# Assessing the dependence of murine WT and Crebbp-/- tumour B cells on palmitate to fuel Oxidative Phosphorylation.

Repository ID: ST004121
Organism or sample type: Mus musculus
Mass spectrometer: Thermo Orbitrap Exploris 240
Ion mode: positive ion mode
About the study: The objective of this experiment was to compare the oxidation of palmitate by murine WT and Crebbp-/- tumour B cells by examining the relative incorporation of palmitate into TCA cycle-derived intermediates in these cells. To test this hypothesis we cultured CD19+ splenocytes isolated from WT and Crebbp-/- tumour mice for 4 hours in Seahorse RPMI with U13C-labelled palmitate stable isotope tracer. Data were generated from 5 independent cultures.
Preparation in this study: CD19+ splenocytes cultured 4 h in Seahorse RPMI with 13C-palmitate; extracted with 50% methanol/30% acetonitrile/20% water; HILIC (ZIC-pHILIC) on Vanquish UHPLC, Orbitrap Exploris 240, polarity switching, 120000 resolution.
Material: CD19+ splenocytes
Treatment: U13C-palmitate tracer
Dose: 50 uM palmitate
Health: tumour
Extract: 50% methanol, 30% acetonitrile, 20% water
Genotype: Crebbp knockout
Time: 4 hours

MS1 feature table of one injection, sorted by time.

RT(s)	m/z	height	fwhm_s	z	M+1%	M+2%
584	426.991	1.2e5	12	1	24	-
585	618.324	1.2e5	23	-	-	-
585	823.764	5.3e4	7	-	-	-
586	647.937	7.5e4	20	-	-	-
586	747.908	6.4e4	32	-	-	-
587	605.980	1.8e5	17	1	21	-
587	258.663	8.3e4	10	-	-	-
587	839.881	5.3e4	17	-	-	-
588	719.091	2.0e5	22	1	27	-
588	706.226	2.0e5	26	-	-	-
588	627.949	1.6e5	22	1	24	-
588	525.030	8.0e4	23	-	-	-
589	570.999	2.1e5	23	1	26	-
589	725.925	1.4e5	20	1	32	-
589	741.904	1.3e5	13	-	-	-
589	586.977	1.0e5	22	-	-	-
589	261.037	8.1e4	8	-	-	-
589	484.277	6.5e4	8	-	-	-
589	279.159	6.0e4	149	-	-	-
590	194.085	1.1e6	13	-	-	-
590	242.642	8.9e5	10	2	25	-
590	529.985	8.2e5	22	1	11	4
590	423.183	4.1e5	271	-	-	-
590	529.973	2.8e5	23	-	-	-
590	283.019	1.0e5	8	-	-	-
590	375.115	7.2e4	6	-	-	-
590	669.918	5.3e4	25	-	-	-
591	706.369	1.8e5	20	-	-	-
591	643.927	9.9e4	21	-	-	-
591	567.970	8.7e4	22	-	-	-
591	741.074	6.6e4	33	-	-	-
591	551.967	6.5e4	30	-	-	-
591	225.016	6.3e4	6	-	-	-
591	278.064	5.3e4	7	-	-	-
592	559.158	1.5e5	52	-	-	-
592	212.114	5.7e4	30	-	-	-
592	175.133	5.5e4	49	-	-	-
593	706.083	1.6e5	34	-	-	-
593	262.051	7.4e4	51	-	-	-
593	530.975	6.5e4	21	-	-	-
593	545.949	5.9e4	13	-	-	-
594	744.083	1.1e5	11	-	-	-
594	288.144	6.2e4	45	-	-	-
594	824.097	5.4e4	10	-	-	-
595	275.935	1.4e5	108	-	-	-
596	705.940	1.7e5	10	-	-	-
596	705.796	7.7e4	22	-	-	-
596	649.946	6.0e4	20	-	-	-
598	212.099	7.9e5	7	-	-	-
598	425.363	5.4e4	43	-	-	-
599	136.062	6.6e5	33	-	-	-
599	186.124	4.1e5	239	-	-	-
599	706.513	1.1e5	17	-	-	-
599	199.128	1.0e5	14	-	-	-
600	617.948	2.6e5	21	-	-	-
600	206.117	1.0e5	18	-	-	-
601	194.085	9.3e5	10	-	-	-
601	617.823	1.9e5	25	-	-	-
601	384.221	1.5e5	341	-	-	-
601	354.867	6.8e4	59	-	-	-
602	617.698	1.3e5	18	-	-	-
602	297.160	9.1e4	175	-	-	-
603	618.199	1.7e5	25	-	-	-
603	426.007	7.3e4	13	-	-	-
604	404.026	2.9e5	16	1	17	-
604	706.656	6.7e4	10	-	-	-
605	618.074	2.7e5	21	-	-	-
605	98.071	1.4e5	5	-	-	-
605	103.087	1.2e5	4	-	-	-
605	291.082	1.1e5	7	-	-	-
605	313.064	5.2e4	6	-	-	-
606	198.120	2.9e5	75	-	-	-
606	265.112	1.8e5	17	1	13	-
607	247.094	4.0e5	67	-	-	-
607	92.071	1.1e5	289	-	-	-
607	212.113	5.7e4	46	-	-	-
607	419.316	5.5e4	95	-	-	-
608	212.088	3.4e5	34	-	-	-
608	823.428	7.8e4	9	-	-	-
608	618.450	7.7e4	33	-	-	-
608	238.038	6.6e4	8	-	-	-
609	95.061	1.0e6	50	-	-	-
609	823.596	7.6e4	10	-	-	-
609	297.917	6.5e4	38	-	-	-
610	353.207	1.3e5	343	-	-	-
611	746.099	1.2e5	10	-	-	-
613	458.182	8.8e4	60	-	-	-
613	444.032	7.7e4	7	-	-	-
613	613.159	1.8e5	10	1	35	20
613	590.090	1.2e5	9	-	-	-
613	300.892	9.3e4	96	-	-	-
613	185.112	8.6e4	46	-	-	-
614	410.031	1.0e5	55	-	-	-
616	194.085	8.8e5	22	-	-	-
616	210.112	9.9e4	153	-	-	-
616	76.076	6.0e4	38	-	-	-
620	388.197	6.7e4	168	-	-	-
621	100.074	6.8e4	45	-	-	-
621	373.902	6.6e4	9	-	-	-
621	621.946	5.3e4	8	-	-	-
622	142.939	1.3e5	10	-	-	-
622	103.087	1.3e5	5	-	-	-
622	85.076	8.0e4	6	-	-	-
622	262.888	6.0e4	6	-	-	-
622	249.072	5.3e4	6	-	-	-
623	354.027	1.0e5	8	-	-	-
623	262.898	6.2e4	12	-	-	-
623	198.943	5.2e4	8	-	-	-
624	278.910	5.2e4	10	-	-	-
627	711.799	6.0e4	7	-	-	-
628	212.090	3.5e5	34	-	-	-
629	100.074	5.8e4	55	-	-	-
630	314.179	5.8e4	97	-	-	-
631	828.925	9.1e4	9	-	-	-
631	424.187	7.3e4	126	-	-	-
632	621.194	3.1e5	19	-	-	-
632	203.150	6.2e5	11	1	9	-
633	444.032	4.7e5	16	1	14	-
633	621.444	3.6e5	48	-	-	-
633	827.923	3.4e5	43	3	135	-
633	484.976	2.0e5	22	1	24	-
633	710.794	8.0e4	10	-	-	-
634	710.078	9.4e5	46	-	-	-
634	710.508	2.3e5	35	-	-	-
634	198.622	1.0e5	28	-	-	-
634	310.009	7.0e4	9	-	-	-
635	466.014	1.1e5	15	-	-	-
635	543.142	5.5e4	16	-	-	-
636	709.935	8.9e5	42	-	-	-
636	709.792	6.4e5	51	-	-	-
636	710.221	5.9e5	54	-	-	-
636	621.319	4.7e5	31	-	-	-
636	502.003	3.5e5	22	1	24	20
636	828.591	2.3e5	34	-	-	-
636	486.281	8.8e4	94	-	-	-
636	528.940	6.0e4	16	-	-	-
636	212.138	5.6e4	47	-	-	-
637	506.958	1.4e5	22	1	27	23
638	621.820	1.3e5	8	-	-	-
638	606.085	7.8e4	9	-	-	-
639	212.102	3.3e5	34	-	-	-
640	710.365	4.8e5	37	-	-	-
640	828.758	1.4e5	31	-	-	-
640	710.651	1.1e5	37	-	-	-
641	621.695	1.8e5	28	-	-	-
641	188.092	6.1e4	27	-	-	-
642	194.085	8.6e5	17	-	-	-
642	621.570	3.4e5	28	-	-	-
642	617.949	8.7e4	10	-	-	-
643	828.090	4.5e5	44	3	78	-
644	827.755	1.6e5	22	-	-	-
645	709.648	2.9e5	39	-	-	-
645	203.007	1.4e5	151	-	-	-
646	240.142	9.6e4	375	-	-	-
646	779.519	7.0e4	23	-	-	-
646	710.938	5.6e4	12	-	-	-
648	621.068	1.2e5	19	-	-	-
649	212.088	3.2e5	16	-	-	-
650	194.085	8.8e5	15	-	-	-
651	779.610	8.8e4	12	-	-	-
652	212.107	7.1e4	27	-	-	-
653	621.946	6.8e4	30	-	-	-
653	779.428	6.7e4	12	-	-	-
653	706.226	6.5e4	13	-	-	-
654	714.810	9.1e4	7	-	-	-
654	714.894	5.2e4	10	-	-	-
654	175.133	5.2e4	69	-	-	-
656	214.647	6.3e4	8	-	-	-
656	621.068	1.0e5	8	-	-	-
657	714.727	7.9e4	22	-	-	-
658	189.160	1.1e6	11	1	11	-
658	142.948	2.3e5	163	-	-	-
658	369.250	1.0e5	13	-	-	-
659	262.907	1.3e5	149	-	-	-
659	185.128	6.5e4	16	-	-	-
660	715.145	5.2e4	10	-	-	-
661	95.061	1.1e6	27	-	-	-
661	118.086	8.1e5	10	-	-	-
662	212.089	3.0e5	29	-	-	-
662	179.128	7.6e4	8	-	-	-
663	618.074	6.1e4	22	-	-	-
664	357.250	1.8e5	13	1	23	-
664	714.477	5.7e4	15	2	72	-
665	218.984	2.4e5	185	-	-	-
665	483.992	1.2e5	25	-	-	-
666	179.128	9.1e4	8	-	-	-
666	212.052	6.5e4	43	-	-	-
667	98.071	2.2e5	5	-	-	-
667	220.925	1.0e5	124	-	-	-
668	95.061	9.6e5	7	-	-	-
668	177.958	8.3e4	153	-	-	-
668	779.519	8.3e4	4	-	-	-
669	714.643	8.8e4	15	-	-	-
669	714.559	7.4e4	25	2	49	-
671	315.159	3.1e5	127	-	-	-
671	598.069	1.3e5	8	1	25	-
672	194.085	7.6e5	9	-	-	-
672	603.024	5.3e4	6	-	-	-
676	243.158	6.9e4	14	-	-	-
676	710.794	6.3e4	17	-	-	-
677	95.061	1.1e6	13	-	-	-
679	133.097	3.0e5	14	-	-	-
679	382.201	1.6e5	114	-	-	-
679	714.477	5.2e4	10	-	-	-
680	714.727	7.2e4	4	-	-	-
681	194.085	8.4e5	4	-	-	-
681	118.086	6.9e5	17	-	-	-
684	370.001	6.7e4	103	-	-	-
689	194.085	7.9e5	10	-	-	-
692	212.088	2.9e5	14	-	-	-
693	316.162	5.5e4	100	-	-	-
695	95.061	1.1e6	21	-	-	-
695	118.086	7.8e5	8	-	-	-
697	523.998	1.3e5	44	-	-	-
704	212.099	6.0e5	4	-	-	-
704	354.036	1.6e5	168	-	-	-
706	255.098	7.5e4	16	-	-	-
707	176.924	5.8e4	152	-	-	-
708	201.973	6.9e4	156	-	-	-
709	198.905	7.4e4	118	-	-	-
710	194.085	8.6e5	17	-	-	-
710	406.202	8.1e4	97	-	-	-
711	261.121	9.7e4	97	-	-	-
711	621.820	5.3e4	13	-	-	-
714	246.181	4.7e5	12	1	12	-
716	212.090	2.9e5	26	-	-	-
716	828.758	6.2e4	13	-	-	-
722	217.950	1.3e5	198	-	-	-
724	212.099	4.4e5	6	-	-	-
725	421.174	6.4e4	53	-	-	-
726	405.200	3.3e5	102	-	-	-
726	511.733	1.5e5	41	-	-	-
726	397.686	5.5e4	42	-	-	-
727	215.094	1.5e5	21	-	-	-
727	212.052	5.5e4	41	-	-	-
729	461.139	5.8e4	21	-	-	-
732	147.113	8.1e5	12	1	7	-
732	194.085	8.1e5	7	-	-	-
732	250.051	6.3e5	65	-	-	-
732	358.201	5.3e5	12	1	13	-
732	446.169	1.1e5	51	-	-	-
733	130.086	1.2e5	17	-	-	-
733	84.081	7.5e4	16	-	-	-
734	97.991	2.9e5	162	-	-	-
735	447.161	5.9e4	23	-	-	-
736	339.621	5.7e4	35	-	-	-
737	512.235	7.1e4	31	-	-	-
738	212.088	3.1e5	38	-	-	-
738	193.095	1.1e5	38	-	-	-
739	445.165	5.5e5	56	-	-	-
740	95.061	1.0e6	13	-	-	-
740	100.078	5.8e4	12	-	-	-
740	335.158	5.6e4	28	-	-	-
740	343.165	5.3e4	22	-	-	-
742	194.085	9.8e5	18	-	-	-
742	118.086	7.7e5	48	-	-	-
742	128.071	6.2e4	119	-	-	-
744	176.122	3.8e5	4	-	-	-
744	238.643	9.9e4	32	-	-	-
745	710.508	6.4e4	7	-	-	-
748	197.101	2.8e5	4	-	-	-
749	194.118	1.1e6	8	-	-	-
749	118.086	6.7e5	11	-	-	-
750	176.116	6.1e5	6	-	-	-
750	175.112	2.1e5	12	-	-	-
750	175.126	1.2e5	16	-	-	-
750	212.034	5.9e4	65	-	-	-
752	291.640	5.2e5	325	-	-	-
752	175.124	4.7e5	13	-	-	-
752	212.090	3.1e5	9	-	-	-
752	368.196	1.2e5	12	-	-	-
752	621.570	1.1e5	9	-	-	-
752	244.191	1.0e5	308	-	-	-
752	277.199	9.5e4	357	-	-	-
752	175.111	8.5e4	15	-	-	-
752	317.060	8.2e4	12	-	-	-
752	621.193	6.9e4	12	-	-	-
752	179.090	6.6e4	11	-	-	-
753	197.101	5.7e5	9	1	7	-
753	295.078	9.9e4	12	-	-	-
753	349.231	9.5e4	9	-	-	-
753	408.189	6.1e4	11	-	-	-
753	100.074	6.0e4	32	-	-	-
754	176.116	8.6e5	4	1	7	-
754	130.098	3.9e5	12	-	-	-
754	212.089	3.5e5	23	-	-	-
754	710.078	2.7e5	6	-	-	-
754	158.092	2.3e5	12	-	-	-
754	254.092	1.3e5	11	-	-	-
754	198.124	1.0e5	268	-	-	-
754	157.108	9.4e4	11	-	-	-
754	129.114	6.1e4	8	-	-	-
754	212.137	5.8e4	53	-	-	-
754	333.025	5.1e4	10	-	-	-
755	597.295	2.2e5	15	1	24	-
755	116.071	2.1e5	18	-	-	-
755	219.083	2.0e5	10	-	-	-
755	238.115	7.9e4	9	-	-	-
755	387.204	7.2e4	9	-	-	-
755	425.179	5.7e4	30	-	-	-
755	89.071	5.3e4	386	-	-	-
755	252.163	5.3e4	11	-	-	-
755	391.053	5.2e4	9	-	-	-
756	175.152	5.7e4	9	-	-	-
757	175.087	9.6e4	11	-	-	-
757	212.053	5.7e4	10	-	-	-
757	242.158	5.5e4	10	-	-	-
758	275.091	8.2e4	191	-	-	-
758	175.108	5.6e4	13	-	-	-
759	176.116	6.3e5	7	-	-	-
759	127.098	2.0e5	13	-	-	-
760	174.087	1.2e5	13	-	-	-
761	179.064	5.3e4	21	-	-	-
763	118.086	6.7e5	9	-	-	-
763	175.133	5.9e4	27	-	-	-
765	95.061	9.9e5	14	-	-	-
766	176.123	8.8e5	5	-	-	-
766	123.040	2.0e5	256	-	-	-
767	621.695	5.3e4	11	-	-	-
768	118.086	6.6e5	12	-	-	-
768	226.993	1.6e5	7	-	-	-
768	399.145	5.6e4	77	-	-	-
769	212.089	3.9e5	29	-	-	-
770	95.061	8.9e5	10	-	-	-
771	710.508	9.7e4	6	-	-	-
772	828.590	6.4e4	17	-	-	-
776	828.424	8.3e4	22	-	-	-
782	621.570	6.0e4	20	-	-	-
784	215.094	1.4e5	46	-	-	-
785	118.086	6.7e5	9	-	-	-
785	175.123	1.7e5	166	-	-	-
788	137.984	6.7e4	138	-	-	-
789	100.077	1.2e5	5	-	-	-
789	175.133	5.4e4	102	-	-	-
792	95.061	1.0e6	18	-	-	-
792	118.086	6.9e5	43	-	-	-
794	621.695	5.9e4	8	-	-	-
796	212.089	2.8e5	24	-	-	-
796	261.121	8.5e4	142	-	-	-
797	97.991	3.3e5	47	-	-	-
797	828.591	6.2e4	13	-	-	-
797	621.194	5.6e4	7	-	-	-
798	194.085	8.7e5	14	-	-	-
798	276.196	4.1e5	400	-	-	-
798	212.089	3.2e5	19	-	-	-
799	203.081	2.5e5	66	-	-	-
802	212.099	5.9e5	4	-	-	-
802	292.142	1.4e5	180	-	-	-
804	212.139	5.7e4	15	-	-	-
805	95.061	9.6e5	10	-	-	-
805	828.257	1.1e5	13	-	-	-
808	215.094	1.6e5	90	-	-	-
809	212.091	5.8e5	9	-	-	-
810	406.202	8.9e4	143	-	-	-
811	139.018	2.2e5	264	-	-	-
811	621.194	6.4e4	18	-	-	-
812	545.999	5.6e4	90	-	-	-
815	212.089	3.0e5	26	-	-	-
815	710.079	1.5e5	6	-	-	-
820	212.103	2.8e5	4	-	-	-
821	193.095	1.3e5	126	-	-	-
823	95.061	9.7e5	28	-	-	-
825	194.085	8.7e5	8	-	-	-
825	128.082	1.2e5	252	-	-	-
826	212.090	2.7e5	18	-	-	-
826	100.077	2.0e5	4	-	-	-
827	214.102	8.1e4	133	-	-	-
827	313.934	5.8e4	56	-	-	-
829	174.001	5.1e4	83	-	-	-
830	194.118	1.1e6	5	-	-	-
830	251.054	6.1e4	94	-	-	-
831	291.069	1.5e5	200	-	-	-
837	194.085	9.9e5	8	-	-	-
837	118.086	6.5e5	10	-	-	-
838	186.124	3.1e5	166	-	-	-
838	98.071	9.4e4	4	-	-	-
842	621.444	5.8e4	7	-	-	-
843	209.069	5.1e4	60	-	-	-
844	290.123	1.9e5	147	-	-	-
845	101.079	3.6e5	16	-	-	-
846	161.107	3.0e5	8	-	-	-
846	502.728	1.3e5	102	-	-	-
846	197.017	8.6e4	95	-	-	-
846	346.982	6.0e4	96	-	-	-
847	397.686	1.2e5	63	-	-	-
847	446.169	1.1e5	123	1	19	-
847	256.984	5.3e4	82	-	-	-
847	252.049	5.1e4	16	-	-	-
848	461.139	7.9e4	112	-	-	-
849	95.061	9.5e5	5	-	-	-
851	97.991	3.3e5	85	-	-	-
851	511.733	2.4e5	114	1	15	-
851	351.938	9.0e4	84	-	-	-
855	274.057	6.5e4	166	-	-	-
856	118.086	6.3e5	11	-	-	-
857	212.088	2.9e5	46	-	-	-
857	161.107	2.6e5	17	-	-	-
857	710.079	1.3e5	4	-	-	-
857	274.994	6.8e4	103	-	-	-
858	290.035	1.4e5	163	-	-	-
